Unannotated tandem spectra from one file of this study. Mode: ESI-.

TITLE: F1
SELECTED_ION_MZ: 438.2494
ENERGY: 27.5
m/z        Abundance
128.034    100
309.208    4
391.249    4
409.259    11
421.260    5

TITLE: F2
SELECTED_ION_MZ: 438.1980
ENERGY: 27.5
m/z        Abundance
59.012     8
61.987     100

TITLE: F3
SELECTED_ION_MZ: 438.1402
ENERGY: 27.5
m/z        Abundance
59.012     100
147.044    6
276.088    4

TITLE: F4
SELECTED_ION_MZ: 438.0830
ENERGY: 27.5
m/z        Abundance
59.012     15
133.028    34
163.003    12
201.019    11
285.040    78
297.040    100
298.045    9
301.036    11
311.056    31
337.035    48
383.077    12
393.062    10
411.072    90
412.076    11

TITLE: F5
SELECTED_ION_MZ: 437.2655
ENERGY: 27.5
m/z        Abundance
59.012     4
84.044     3
88.987     3
97.029     3
101.071    3
109.040    6
127.050    39
128.034    34
145.061    37
211.133    4
291.197    3
419.249    10
420.252    2
437.265    100

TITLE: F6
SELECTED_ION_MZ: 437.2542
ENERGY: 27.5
m/z        Abundance
59.012     13
71.013     14
78.958     8
83.013     5
85.028     46
87.007     56
115.003    39
129.018    11
152.995    9
157.013    60
175.024    24
279.233    100
280.236    10
437.254    53

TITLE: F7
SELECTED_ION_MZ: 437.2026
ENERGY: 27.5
m/z        Abundance
59.012     100
71.012     40
72.992     4
85.028     9
89.023     50
101.023    17
113.023    15
119.034    19
143.034    5
161.044    5
179.055    12
345.156    9

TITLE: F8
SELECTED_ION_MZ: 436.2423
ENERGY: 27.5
m/z        Abundance
59.013     22
78.958     75
80.962     32
85.028     54
87.007     73
115.003    57
152.995    60
153.998    22
154.999    63
157.013    56
175.024    30
277.217    41
278.221    100
436.242    82

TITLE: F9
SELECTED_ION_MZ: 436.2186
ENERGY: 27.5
m/z        Abundance
59.012     100
60.016     16
61.017     20
61.987     84
62.020     4
71.012     7
85.028     5
101.023    6
120.995    3

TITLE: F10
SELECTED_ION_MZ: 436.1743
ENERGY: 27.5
m/z        Abundance
59.012     4
61.987     6
101.023    4
113.023    4
161.044    4
211.133    100
212.137    7
225.149    7
253.144    14
313.166    8
373.186    5

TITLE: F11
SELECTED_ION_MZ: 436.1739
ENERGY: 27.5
m/z        Abundance
59.012     5
61.987     6
71.013     4
101.023    7
113.023    3
161.044    4
211.133    100
212.137    8
225.150    6
253.144    9
313.165    5
373.188    5

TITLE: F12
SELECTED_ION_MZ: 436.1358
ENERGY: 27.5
m/z        Abundance
59.012     22
61.987     100
122.060    7
132.044    14
152.071    18
297.124    9
341.114    18
373.141    21

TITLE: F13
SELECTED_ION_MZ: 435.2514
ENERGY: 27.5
m/z        Abundance
78.958     57
96.968     5
152.995    100
171.005    4
435.251    10

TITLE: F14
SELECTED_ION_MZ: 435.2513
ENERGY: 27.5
m/z        Abundance
78.958     51
96.968     6
152.995    100
171.006    3
435.252    7

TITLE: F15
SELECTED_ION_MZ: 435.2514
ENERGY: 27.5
m/z        Abundance
78.958     58
96.968     7
152.995    100
171.007    4
435.250    7

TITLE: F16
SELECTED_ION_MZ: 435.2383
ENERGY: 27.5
m/z        Abundance
59.012     16
71.013     22
72.992     5
83.012     5
85.028     52
87.007     62
115.003    57
129.018    12
152.995    5
157.013    69
175.024    28
277.217    100
278.221    9
435.238    50

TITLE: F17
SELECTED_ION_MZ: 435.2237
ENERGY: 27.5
m/z        Abundance
59.013     56
71.013     3
113.023    3
183.138    8
195.139    8
213.149    100
214.153    7

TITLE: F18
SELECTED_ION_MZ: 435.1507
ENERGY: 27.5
m/z        Abundance
59.013     69
71.012     41
72.992     100
73.028     46
83.049     53
85.028     54
87.007     76
113.023    33
116.927    43
149.096    46
161.045    32
179.055    69
195.102    34
435.147    41

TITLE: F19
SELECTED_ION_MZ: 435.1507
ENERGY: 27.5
m/z        Abundance
59.012     58
71.013     23
72.992     100
73.028     38
83.049     70
85.028     27
87.008     46
113.024    20
115.039    24
149.096    38
161.045    26
179.055    52
195.102    33
435.152    50

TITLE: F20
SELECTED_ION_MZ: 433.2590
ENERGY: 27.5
m/z        Abundance
59.012     9
78.958     10
117.033    16
119.049    28
145.028    100
146.032    5
152.995    18
163.039    19
287.222    7
433.260    35

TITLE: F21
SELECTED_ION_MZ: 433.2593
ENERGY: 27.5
m/z        Abundance
59.012     5
78.958     7
117.034    16
119.049    26
145.029    100
146.032    5
152.995    11
163.039    19
287.223    8
433.260    36

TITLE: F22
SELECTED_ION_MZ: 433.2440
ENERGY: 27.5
m/z        Abundance
59.013     100
71.013     5
101.023    4
161.045    4
373.223    4

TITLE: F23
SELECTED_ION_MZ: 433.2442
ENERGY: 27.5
m/z        Abundance
59.013     100
71.013     4
373.223    4

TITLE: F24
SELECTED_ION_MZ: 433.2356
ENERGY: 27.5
m/z        Abundance
78.958     38
96.968     6
152.995    100
171.005    4
433.236    5

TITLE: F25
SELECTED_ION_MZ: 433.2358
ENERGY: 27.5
m/z        Abundance
78.958     52
96.968     5
152.995    100
171.005    4
433.236    8

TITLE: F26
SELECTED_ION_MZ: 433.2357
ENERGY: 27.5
m/z        Abundance
78.958     72
96.968     6
152.995    100
433.236    11

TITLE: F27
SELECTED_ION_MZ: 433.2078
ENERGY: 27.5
m/z        Abundance
55.017     3
57.033     18
59.013     14
71.013     9
83.012     9
85.028     100
101.023    6
111.008    30
129.018    51
161.045    4
205.035    37
223.046    5
227.165    10
433.202    5

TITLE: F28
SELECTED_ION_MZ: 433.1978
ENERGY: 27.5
m/z        Abundance
94.065     7
122.060    28
124.076    35
136.039    11
148.039    56
150.055    20
166.050    15
168.066    8
273.124    37
291.135    44
317.114    13
335.125    100
336.128    9
433.197    15

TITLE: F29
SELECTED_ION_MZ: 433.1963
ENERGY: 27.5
m/z        Abundance
59.012     9
85.028     28
122.060    26
124.076    30
129.018    18
148.039    50
150.055    14
166.050    14
205.035    11
273.124    28
291.135    27
317.114    11
335.125    100
336.128    12

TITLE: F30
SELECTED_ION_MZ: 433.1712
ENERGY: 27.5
m/z        Abundance
59.012     60
71.013     16
72.992     31
75.007     13
115.003    35
125.096    14
175.024    58
197.118    16
209.117    23
221.118    16
241.144    22
265.108    25
313.129    36
315.145    100

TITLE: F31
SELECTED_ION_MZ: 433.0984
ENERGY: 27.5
m/z        Abundance
123.008    4
124.016    12
125.024    7
149.995    18
168.006    58
169.011    4
433.098    100

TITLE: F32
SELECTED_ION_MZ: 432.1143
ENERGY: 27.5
m/z        Abundance
59.012     41
61.987     100
71.012     5
73.028     6
101.023    8
285.037    6
286.043    6
297.041    5
298.045    15
299.051    8
300.058    6
327.052    7
328.054    29
358.064    23

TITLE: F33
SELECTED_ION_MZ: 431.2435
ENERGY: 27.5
m/z        Abundance
117.034    16
119.049    26
145.029    100
146.032    5
163.039    20
285.207    8
431.243    29

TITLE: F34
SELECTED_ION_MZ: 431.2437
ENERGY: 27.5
m/z        Abundance
117.034    16
119.049    27
145.029    100
146.032    5
163.039    19
285.207    8
431.244    27

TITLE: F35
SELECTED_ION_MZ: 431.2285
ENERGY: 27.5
m/z        Abundance
59.013     100
71.013     9
85.028     5
89.023     3
101.023    9
113.023    4
161.045    6
327.051    6
357.061    5
371.207    17

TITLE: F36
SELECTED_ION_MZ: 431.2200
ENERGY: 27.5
m/z        Abundance
78.958     70
96.968     6
152.995    100
431.220    10

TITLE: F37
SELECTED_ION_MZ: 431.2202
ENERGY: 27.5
m/z        Abundance
78.958     56
96.968     7
152.995    100
171.006    4
431.220    4

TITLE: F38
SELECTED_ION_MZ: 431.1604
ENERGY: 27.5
m/z        Abundance
59.012     49
71.013     11
74.023     12
85.028     8
99.055     12
128.034    29
143.045    43
160.007    9
179.045    10
254.078    9
272.089    17
288.066    8
306.076    100
327.051    13

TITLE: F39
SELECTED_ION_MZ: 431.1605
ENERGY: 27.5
m/z        Abundance
59.012     37
71.013     24
74.023     19
85.028     13
99.055     13
101.023    10
128.034    39
143.045    52
160.006    16
210.088    12
254.078    12
272.089    18
306.076    100
355.129    13

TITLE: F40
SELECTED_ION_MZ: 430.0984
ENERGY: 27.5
m/z        Abundance
51.904     15
59.012     100
61.987     31
71.012     42
73.028     35
93.034     71
101.023    16
109.029    21
118.029    26
121.029    24
137.023    29
146.024    81
164.035    26
166.050    20

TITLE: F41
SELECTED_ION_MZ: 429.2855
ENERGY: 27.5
m/z        Abundance
59.012     100
78.958     5
152.995    7
295.228    8

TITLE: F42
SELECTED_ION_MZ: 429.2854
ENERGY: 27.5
m/z        Abundance
59.012     100
152.995    6
295.228    10

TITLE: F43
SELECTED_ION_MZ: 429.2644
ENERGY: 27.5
m/z        Abundance
59.012     3
111.044    9
151.039    9
203.072    7
207.065    9
221.081    100
222.086    7
278.117    4
291.124    7
303.160    4
360.194    8
429.264    92

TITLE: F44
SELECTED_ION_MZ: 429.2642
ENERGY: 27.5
m/z        Abundance
59.012     3
69.033     2
85.065     2
111.044    2
113.060    2
121.065    2
125.096    5
135.044    4
136.052    2
137.060    2
137.096    11
207.139    7
275.165    3
429.264    100

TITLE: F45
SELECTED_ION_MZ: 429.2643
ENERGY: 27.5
m/z        Abundance
111.044    4
151.039    11
180.042    5
193.086    3
203.071    5
221.081    100
222.088    27
233.082    4
235.097    5
360.193    3
429.264    69

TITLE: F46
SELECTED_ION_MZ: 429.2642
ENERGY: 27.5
m/z        Abundance
111.044    3
151.039    4
203.071    2
207.066    4
208.073    3
221.081    37
222.088    7
233.082    5
235.097    5
360.194    1
429.264    100

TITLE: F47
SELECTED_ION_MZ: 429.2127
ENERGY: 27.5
m/z        Abundance
59.012     100
71.013     16
85.028     4
89.023     17
101.023    9
113.023    8
119.034    7
133.029    5
179.055    3
297.041    4
298.049    4
325.035    4
327.051    5

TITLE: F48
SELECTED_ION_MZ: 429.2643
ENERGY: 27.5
m/z        Abundance
111.044    5
115.920    8
151.039    7
180.042    4
193.086    3
203.071    3
207.066    6
221.081    85
222.089    25
233.082    3
235.098    4
429.264    100

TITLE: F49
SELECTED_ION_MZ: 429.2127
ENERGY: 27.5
m/z        Abundance
59.012     51
71.013     51
73.028     14
83.013     9
85.028     24
89.023     21
101.023    45
113.023    20
119.034    8
161.045    15
297.040    8
298.047    7
327.051    9
429.213    100

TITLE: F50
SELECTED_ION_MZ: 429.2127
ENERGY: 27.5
m/z        Abundance
59.012     100
71.013     16
85.028     4
89.023     17
101.023    9
113.023    8
119.034    7
133.029    5
179.055    3
297.041    4
298.049    4
325.035    4
327.051    5

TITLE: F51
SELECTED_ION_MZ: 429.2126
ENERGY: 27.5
m/z        Abundance
59.012     100
71.013     11
89.023     17
101.023    7
113.023    6
119.034    8
133.028    4
179.056    4
297.040    6
298.048    5
299.056    4
325.035    6
327.051    9
411.072    4

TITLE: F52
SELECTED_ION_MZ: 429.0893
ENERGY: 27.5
m/z        Abundance
108.019    4
150.017    5
151.025    100
165.041    14
207.053    4
283.068    34
429.089    26

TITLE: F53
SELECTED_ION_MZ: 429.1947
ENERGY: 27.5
m/z        Abundance
99.925     5
115.920    100
116.920    6
116.927    6
172.954    5
429.195    4

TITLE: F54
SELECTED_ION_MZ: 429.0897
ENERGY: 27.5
m/z        Abundance
150.017    4
151.025    100
165.041    18
207.052    5
283.068    52
284.071    4
429.090    35

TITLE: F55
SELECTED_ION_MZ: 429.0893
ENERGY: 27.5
m/z        Abundance
96.959     5
108.019    4
150.018    5
151.025    100
165.041    17
207.052    6
283.068    51
284.073    3
429.090    35

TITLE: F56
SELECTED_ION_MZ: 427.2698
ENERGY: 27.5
m/z        Abundance
59.012     100
61.987     5
293.212    10
311.223    10

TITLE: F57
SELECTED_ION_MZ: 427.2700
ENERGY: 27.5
m/z        Abundance
59.013     100
61.987     4
140.025    4
212.951    3
257.157    4
293.212    7
398.166    3

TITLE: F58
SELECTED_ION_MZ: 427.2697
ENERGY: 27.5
m/z        Abundance
59.012     100
61.987     11
293.212    20
311.222    38
312.227    4
335.223    13

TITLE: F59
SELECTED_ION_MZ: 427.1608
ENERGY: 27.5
m/z        Abundance
59.012     100
148.052    8
163.076    7

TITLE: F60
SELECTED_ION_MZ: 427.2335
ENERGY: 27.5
m/z        Abundance
59.012     5
61.987     4
71.013     36
72.992     12
115.003    19
121.029    10
133.014    9
195.139    9
293.212    7
311.223    100
312.227    12
409.224    4

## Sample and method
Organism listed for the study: Passiflora edulis
Acquired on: Q Exactive
Title: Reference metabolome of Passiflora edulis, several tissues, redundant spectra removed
